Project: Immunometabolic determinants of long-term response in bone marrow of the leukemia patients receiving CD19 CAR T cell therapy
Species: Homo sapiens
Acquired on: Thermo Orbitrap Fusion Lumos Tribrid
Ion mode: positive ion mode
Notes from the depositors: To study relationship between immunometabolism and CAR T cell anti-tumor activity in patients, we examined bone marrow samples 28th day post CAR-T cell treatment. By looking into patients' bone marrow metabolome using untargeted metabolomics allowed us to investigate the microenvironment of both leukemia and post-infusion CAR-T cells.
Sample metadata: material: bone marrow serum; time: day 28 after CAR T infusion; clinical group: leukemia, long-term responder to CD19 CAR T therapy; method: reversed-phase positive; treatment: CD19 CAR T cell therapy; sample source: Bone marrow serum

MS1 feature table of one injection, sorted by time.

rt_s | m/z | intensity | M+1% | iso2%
471 | 202.2166 | 1.6e6 | - | -
472 | 1109.5649 | 3.3e6 | - | -
472 | 1109.4356 | 2.5e6 | - | -
472 | 1109.3137 | 5.0e6 | - | -
472 | 1093.4288 | 4.5e6 | - | -
472 | 1109.1847 | 3.8e6 | - | -
472 | 986.0568 | 3.6e6 | - | -
472 | 981.3907 | 2.8e6 | - | -
472 | 971.8278 | 2.1e6 | - | -
473 | 881.7502 | 4.8e6 | - | -
473 | 881.9512 | 4.7e6 | - | -
473 | 869.0433 | 4.6e6 | - | -
473 | 1093.0541 | 4.5e6 | 95 | -
473 | 1101.5599 | 4.1e6 | - | -
473 | 1093.3018 | 3.6e6 | - | -
473 | 1093.1806 | 3.2e6 | 78 | -
473 | 1122.4434 | 3.0e6 | - | -
473 | 986.5038 | 2.7e6 | - | -
473 | 1107.5632 | 2.7e6 | - | -
473 | 1103.9341 | 2.6e6 | - | -
473 | 986.3920 | 2.5e6 | - | -
473 | 984.2764 | 1.9e6 | - | -
473 | 1093.8084 | 1.9e6 | - | -
474 | 1469.2452 | 4.5e6 | - | -
474 | 882.0508 | 4.1e6 | - | -
474 | 1469.5794 | 3.8e6 | - | -
474 | 869.3469 | 3.8e6 | - | -
474 | 1469.4106 | 3.4e6 | - | -
474 | 1106.4352 | 3.0e6 | - | -
474 | 954.0444 | 2.7e6 | - | -
474 | 1106.3111 | 2.5e6 | - | -
474 | 868.9435 | 2.4e6 | - | -
474 | 1226.3402 | 4.8e6 | 81 | -
474 | 1469.0767 | 4.7e6 | - | -
474 | 1447.7350 | 4.5e6 | 131 | -
474 | 1227.1979 | 4.2e6 | - | -
474 | 1091.4308 | 3.8e6 | - | -
474 | 970.1588 | 3.7e6 | - | -
474 | 1084.1762 | 3.6e6 | - | -
474 | 970.0518 | 3.6e6 | - | -
